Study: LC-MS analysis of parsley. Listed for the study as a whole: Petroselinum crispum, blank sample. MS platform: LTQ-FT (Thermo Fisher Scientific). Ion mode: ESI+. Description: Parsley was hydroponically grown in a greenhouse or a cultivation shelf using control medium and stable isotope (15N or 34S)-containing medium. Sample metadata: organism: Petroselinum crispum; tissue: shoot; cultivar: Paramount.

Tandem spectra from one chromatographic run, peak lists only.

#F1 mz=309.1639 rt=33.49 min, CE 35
strong (>30%): 215.102 243.179
medium (5-30%): 264.032
weak (<5%): 244.139 291.153

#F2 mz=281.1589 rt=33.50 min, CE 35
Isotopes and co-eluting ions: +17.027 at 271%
strong (>30%): 162.047
medium (5-30%): 120.005 136.033 263.099
weak (<5%): 235.074 237.079 239.118 239.994 253.198

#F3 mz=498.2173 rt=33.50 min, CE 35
strong (>30%): 480.134
medium (5-30%): 186.938 213.130 241.306 298.220 303.171 318.303 319.022 324.140 325.221 336.054 348.259 368.414 382.947 393.272 439.525 455.335 466.689 475.967 481.044 482.317 486.392

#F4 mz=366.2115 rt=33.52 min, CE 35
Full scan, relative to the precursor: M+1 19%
strong (>30%): 114.944 132.997 348.221
medium (5-30%): 186.776 214.975 302.134 320.296 321.136 325.295 339.160 349.247
weak (<5%): 168.937 189.017 189.908 245.259 282.970 305.892 307.031 323.167 330.042 336.014 352.210

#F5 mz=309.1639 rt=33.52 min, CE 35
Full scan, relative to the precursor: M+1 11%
strong (>30%): 215.101 243.112
medium (5-30%): 264.115
weak (<5%): 244.135 291.220

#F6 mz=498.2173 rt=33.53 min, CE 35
strong (>30%): 295.067 328.215 368.221 401.481 426.972 438.278 454.299 461.926 480.100 481.223
medium (5-30%): 160.031 186.945 271.986 292.260 320.965 346.723 347.992 367.405 386.958 411.247 473.495 488.818

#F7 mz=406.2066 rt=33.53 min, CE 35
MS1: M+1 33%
strong (>30%): 199.052 360.893
medium (5-30%): 167.083 362.217 388.093

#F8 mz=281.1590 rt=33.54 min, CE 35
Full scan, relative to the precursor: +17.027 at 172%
strong (>30%): 135.937 162.079
medium (5-30%): 119.904 237.079 240.075 263.046
weak (<5%): 235.048 239.211 245.189 253.098 257.887 265.048

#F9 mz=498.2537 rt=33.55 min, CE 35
strong (>30%): 480.086
medium (5-30%): 159.057 186.908 230.988 258.854 280.117 281.130 282.858 291.206 294.942 318.140 320.846 328.202 347.041 351.291 372.974 453.366 454.404 461.943 462.892 480.843 489.774

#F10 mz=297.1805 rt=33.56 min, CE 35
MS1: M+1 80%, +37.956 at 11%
strong (>30%): 168.177 239.103
medium (5-30%): 280.197
weak (<5%): 110.001 130.038 149.996 222.053 279.140

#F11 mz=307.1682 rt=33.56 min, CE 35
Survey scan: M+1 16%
strong (>30%): 215.182 243.192
medium (5-30%): 262.126
weak (<5%): 289.198

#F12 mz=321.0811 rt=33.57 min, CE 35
strong (>30%): 163.019 177.066 275.074 303.115
medium (5-30%): 126.996 136.105 145.049 158.003 159.143 165.011 176.161 188.233 194.994 214.877 217.081 249.034 277.037 284.785 289.139 293.323 312.055 314.805

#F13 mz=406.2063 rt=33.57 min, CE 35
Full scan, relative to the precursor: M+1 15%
strong (>30%): 199.072 361.083
medium (5-30%): 167.036 362.242 387.925
weak (<5%): 140.944 244.094 389.237

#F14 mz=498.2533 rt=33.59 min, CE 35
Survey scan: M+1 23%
strong (>30%): 480.044
medium (5-30%): 158.937 166.946 185.028 203.023 263.263 281.250 295.183 316.231 318.124 328.278 329.344 332.336 335.116 336.301 369.238 416.079 432.976 438.033 457.852 468.111 481.268

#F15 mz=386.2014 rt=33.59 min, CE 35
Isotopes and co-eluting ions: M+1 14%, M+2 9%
strong (>30%): 350.918 368.803
medium (5-30%): 115.015 132.879 138.132 146.922 177.859 178.964 186.839 210.106 224.021 236.943 239.211 260.094 294.944 332.662 340.348 342.170 368.001 377.161 378.295
weak (<5%): 259.226

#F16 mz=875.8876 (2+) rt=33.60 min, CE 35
strong (>30%): 478.205 501.996 601.084 607.388 857.873 921.502 1126.162 1150.569 1273.240
medium (5-30%): 589.412 702.089 706.356 807.639 819.437 830.154 858.493 903.624 1045.350 1049.630 1132.523 1133.541 1144.132

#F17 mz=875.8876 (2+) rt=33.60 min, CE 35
strong (>30%): 478.293 502.198 601.067 607.377 857.845 921.494 1126.229 1150.424 1273.375
medium (5-30%): 589.352 702.104 706.317 819.267 830.036 858.614 1045.384 1049.489 1132.450 1133.559 1144.139 1151.522 1272.774

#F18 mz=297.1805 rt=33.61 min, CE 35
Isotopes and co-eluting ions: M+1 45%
strong (>30%): 168.070 239.086
medium (5-30%): 280.117
weak (<5%): 109.986 129.995 222.069 279.151

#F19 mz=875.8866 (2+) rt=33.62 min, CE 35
strong (>30%): 478.224 601.065 607.389 857.824 921.403 1126.287 1144.308 1150.547 1273.273
medium (5-30%): 391.216 502.082 589.366 702.266 706.400 807.469 819.441 858.542 903.455 1045.343 1049.532 1132.532 1249.702

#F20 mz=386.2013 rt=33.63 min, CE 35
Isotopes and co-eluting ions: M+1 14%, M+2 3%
strong (>30%): 368.868
medium (5-30%): 224.187 237.091 239.245 258.976 295.018 314.732 333.060 350.987 367.864
weak (<5%): 114.889 133.126 164.017 203.931 225.124 280.025 322.736 325.071 328.094 329.974 359.276 366.171

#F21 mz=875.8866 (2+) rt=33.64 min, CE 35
strong (>30%): 478.401 502.086 601.121 607.365 858.032 921.479 1126.446 1150.506 1273.384
medium (5-30%): 589.414 702.171 706.451 807.396 819.438 903.450 944.420 1045.344 1049.473 1132.548 1133.533 1144.149 1272.775

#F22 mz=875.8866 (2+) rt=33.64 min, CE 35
strong (>30%): 478.372 502.076 601.123 607.317 858.622 921.505 922.547 1126.243 1127.202 1150.437 1151.493 1274.353
medium (5-30%): 479.269 602.129 608.393 702.195 819.905 1046.430 1133.611 1144.297 1145.335 1273.292

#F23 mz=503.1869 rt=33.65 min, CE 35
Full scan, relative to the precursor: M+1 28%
strong (>30%): 341.120
medium (5-30%): 323.069 327.242
weak (<5%): 335.219 485.285

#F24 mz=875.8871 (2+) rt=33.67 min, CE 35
strong (>30%): 478.293 502.014 601.084 602.206 607.373 608.274 858.371 921.507 1127.329 1150.476 1151.530 1274.382
medium (5-30%): 479.371 702.211 819.830 859.022 922.530 1126.321 1133.700 1145.324 1250.676 1273.276

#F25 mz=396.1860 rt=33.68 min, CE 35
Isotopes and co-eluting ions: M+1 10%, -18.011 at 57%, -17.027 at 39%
strong (>30%): 171.105 188.843 234.088 360.210 378.231 379.047 387.119
medium (5-30%): 177.172 184.139 184.931 210.157 220.099 272.898 277.295 282.300 314.176 332.211 336.197 368.083 373.352
weak (<5%): 191.888 342.069

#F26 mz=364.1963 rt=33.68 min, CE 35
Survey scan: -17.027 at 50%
strong (>30%): 346.146
medium (5-30%): 143.855 155.868 167.200 182.983 183.836 202.206 233.931 238.058 244.219 257.017 277.144 288.122 289.116 297.752 302.062 304.125 306.145 323.261 328.174 334.202 350.168

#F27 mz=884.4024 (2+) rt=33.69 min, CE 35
strong (>30%): 378.032 811.407 836.738 866.520
medium (5-30%): 374.174 505.021 542.670 686.150 724.377 840.426 841.716

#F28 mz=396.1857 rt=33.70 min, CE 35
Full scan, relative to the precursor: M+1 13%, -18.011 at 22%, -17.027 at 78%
strong (>30%): 170.949 188.865 234.145 378.219 379.238
medium (5-30%): 136.161 203.061 211.164 216.066 262.176 273.297 283.160 287.873 293.037 309.339 332.858 339.224 350.142 360.699 361.325 368.202 387.338

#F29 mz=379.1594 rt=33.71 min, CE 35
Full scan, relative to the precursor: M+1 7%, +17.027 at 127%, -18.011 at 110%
strong (>30%): 216.164 361.168
medium (5-30%): 248.973 273.287 286.125 289.176 300.219 309.025 319.011 327.147 329.010 333.267 341.273 343.001 347.291 362.327 370.819
weak (<5%): 263.283 301.273 322.378 331.105 348.428

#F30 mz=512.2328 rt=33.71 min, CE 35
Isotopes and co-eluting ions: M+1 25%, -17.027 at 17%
strong (>30%): 349.277 350.165 351.311 476.158 494.227
medium (5-30%): 173.131 201.028 301.241 314.366 315.071 332.708 337.218 353.206 374.224 383.345 385.233 422.088 451.836 466.159 466.827 477.074 493.297

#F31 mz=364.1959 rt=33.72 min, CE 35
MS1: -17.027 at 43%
strong (>30%): 202.179 346.181
medium (5-30%): 132.984 149.173 164.926 167.149 184.948 195.077 243.945 246.010 291.242 292.995 298.266 304.073 318.131 319.920 332.950 336.413 342.232 347.346 355.057
weak (<5%): 321.152

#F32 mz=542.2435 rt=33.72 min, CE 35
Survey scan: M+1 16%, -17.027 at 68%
strong (>30%): 258.113 275.958 524.234 525.039
medium (5-30%): 294.158 345.150 379.326 380.219 419.252 430.191 449.102 476.419 477.957 489.212 494.102 502.020 506.428 507.277 523.592 533.142
weak (<5%): 466.364 482.264

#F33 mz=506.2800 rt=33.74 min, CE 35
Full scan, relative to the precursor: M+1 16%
strong (>30%): 327.224
weak (<5%): 488.812

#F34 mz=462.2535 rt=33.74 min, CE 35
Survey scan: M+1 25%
strong (>30%): 283.200

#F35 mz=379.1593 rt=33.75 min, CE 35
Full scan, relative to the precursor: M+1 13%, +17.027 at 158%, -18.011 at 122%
strong (>30%): 216.127 286.119 361.166
medium (5-30%): 303.724 327.373 329.143 333.217 343.026 347.288 362.717
weak (<5%): 183.023 185.064 197.007 204.014 300.879 315.320 317.233 319.101 321.186 340.067 370.142 370.761

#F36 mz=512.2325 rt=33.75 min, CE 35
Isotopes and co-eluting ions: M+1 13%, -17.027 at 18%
strong (>30%): 349.334 350.309 493.976
medium (5-30%): 337.299 351.156 430.339 431.058 468.349 476.322 495.186
weak (<5%): 283.240 311.117 315.264 335.214 343.134 347.217 391.186 399.054 423.215 428.233 449.244 495.967

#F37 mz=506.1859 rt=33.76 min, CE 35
strong (>30%): 327.178
weak (<5%): 488.669

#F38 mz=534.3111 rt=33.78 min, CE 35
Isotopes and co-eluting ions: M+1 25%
strong (>30%): 327.141

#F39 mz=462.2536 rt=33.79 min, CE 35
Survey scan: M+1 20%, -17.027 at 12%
strong (>30%): 283.234
weak (<5%): 209.066 444.167 444.939

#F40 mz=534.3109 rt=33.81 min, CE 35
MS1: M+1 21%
strong (>30%): 327.153

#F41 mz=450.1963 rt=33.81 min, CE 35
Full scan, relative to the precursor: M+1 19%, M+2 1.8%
strong (>30%): 145.044 162.847 217.096 234.908 294.912 300.998
medium (5-30%): 149.962 175.023 180.986 187.029 204.917 229.216 247.108 251.865 252.722 258.830 265.120 270.181 270.910 300.216 432.151 432.988

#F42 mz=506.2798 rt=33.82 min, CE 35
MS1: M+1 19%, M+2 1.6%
strong (>30%): 327.163 328.152
weak (<5%): 489.217 490.054

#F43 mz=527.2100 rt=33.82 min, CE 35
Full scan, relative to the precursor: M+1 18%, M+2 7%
strong (>30%): 365.179 508.361 509.247
medium (5-30%): 191.146 329.304 407.314 437.386 461.717 491.234 510.056
weak (<5%): 184.201 218.888 298.257 302.851 349.871 364.134 369.341 382.049 462.372 472.516 474.985 518.103

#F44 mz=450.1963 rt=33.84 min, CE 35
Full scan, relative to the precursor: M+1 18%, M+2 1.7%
strong (>30%): 145.030 162.822 217.065 234.939 264.984 295.066 300.774
medium (5-30%): 175.099 180.897 187.062 204.920 229.028 247.080 252.248 252.890 258.193 259.016 270.296 270.924 294.332 318.053 432.820

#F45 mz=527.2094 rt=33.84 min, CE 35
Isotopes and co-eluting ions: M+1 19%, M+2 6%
strong (>30%): 365.239
medium (5-30%): 235.169 294.704 354.288 366.153 461.690 506.744 508.428 509.265 517.365
weak (<5%): 164.842 288.136 329.998 346.832 377.425 407.383 451.874 454.729 483.403 490.271 491.990 495.919

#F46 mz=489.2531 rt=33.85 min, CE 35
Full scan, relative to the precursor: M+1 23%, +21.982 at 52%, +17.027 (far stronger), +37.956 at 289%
strong (>30%): 445.158 471.170
medium (5-30%): 227.110 305.249 327.055 403.143 427.162 442.755 443.402 444.492 473.377
weak (<5%): 183.025 282.310 295.226 309.298 357.340 363.077 385.317 395.279 430.950 459.406 479.556

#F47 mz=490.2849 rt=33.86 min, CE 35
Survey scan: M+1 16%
strong (>30%): 283.108
medium (5-30%): 208.983

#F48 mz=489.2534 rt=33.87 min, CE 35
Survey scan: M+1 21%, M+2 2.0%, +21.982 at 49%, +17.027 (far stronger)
strong (>30%): 445.157
medium (5-30%): 272.788 327.103 432.255 443.231 471.241 472.247
weak (<5%): 304.977 343.189 344.963 400.151 417.157 426.440 431.490 446.126 454.323 461.287

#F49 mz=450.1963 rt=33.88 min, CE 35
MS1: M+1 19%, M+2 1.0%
strong (>30%): 145.032 146.005 163.006 164.012 216.957 218.040 234.859 236.012 253.294 265.750 301.921 433.180
medium (5-30%): 181.014 188.086 205.974 247.044 254.017 295.181 296.045 300.803 319.194 433.943

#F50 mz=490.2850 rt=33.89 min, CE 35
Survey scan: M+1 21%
strong (>30%): 283.089
medium (5-30%): 209.069

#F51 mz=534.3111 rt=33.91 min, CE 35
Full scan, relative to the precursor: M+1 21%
strong (>30%): 327.205 328.161
weak (<5%): 177.028 220.983

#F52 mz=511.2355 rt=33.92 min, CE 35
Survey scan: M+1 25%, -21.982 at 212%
strong (>30%): 349.201
medium (5-30%): 350.319

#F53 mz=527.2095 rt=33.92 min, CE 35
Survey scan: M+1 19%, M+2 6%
strong (>30%): 365.181 366.230
medium (5-30%): 398.120 510.492
weak (<5%): 277.052 299.991 367.390 416.385 475.788 518.843

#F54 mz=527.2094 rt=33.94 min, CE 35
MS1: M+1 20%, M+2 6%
strong (>30%): 365.230 366.216 398.224 510.130
medium (5-30%): 348.220 482.169 503.680
weak (<5%): 394.381 440.115 452.417 465.944 472.023 481.321 484.286 492.094

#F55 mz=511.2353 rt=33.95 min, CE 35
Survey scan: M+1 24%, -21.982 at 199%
strong (>30%): 349.225
medium (5-30%): 350.203
weak (<5%): 391.269

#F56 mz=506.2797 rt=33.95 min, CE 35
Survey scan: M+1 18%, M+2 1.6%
strong (>30%): 327.161 328.167 329.191
weak (<5%): 490.312 491.035

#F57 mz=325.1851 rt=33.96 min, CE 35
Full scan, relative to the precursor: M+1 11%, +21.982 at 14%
strong (>30%): 268.132 269.165
medium (5-30%): 162.884 307.122
weak (<5%): 212.119 262.938

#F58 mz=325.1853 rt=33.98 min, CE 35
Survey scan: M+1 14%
strong (>30%): 268.120 269.194
medium (5-30%): 162.851 307.204
weak (<5%): 212.144 262.987

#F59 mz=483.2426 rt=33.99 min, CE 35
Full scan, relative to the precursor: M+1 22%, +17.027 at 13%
strong (>30%): 439.211 465.033
medium (5-30%): 200.217 207.773 223.255 228.895 241.982 272.944 280.239 303.056 307.225 318.030 321.220 344.260 347.100 396.483 453.356 471.218
weak (<5%): 465.760

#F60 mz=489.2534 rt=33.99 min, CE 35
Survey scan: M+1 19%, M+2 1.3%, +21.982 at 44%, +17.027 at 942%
strong (>30%): 283.133
medium (5-30%): 209.100 430.998
weak (<5%): 251.107
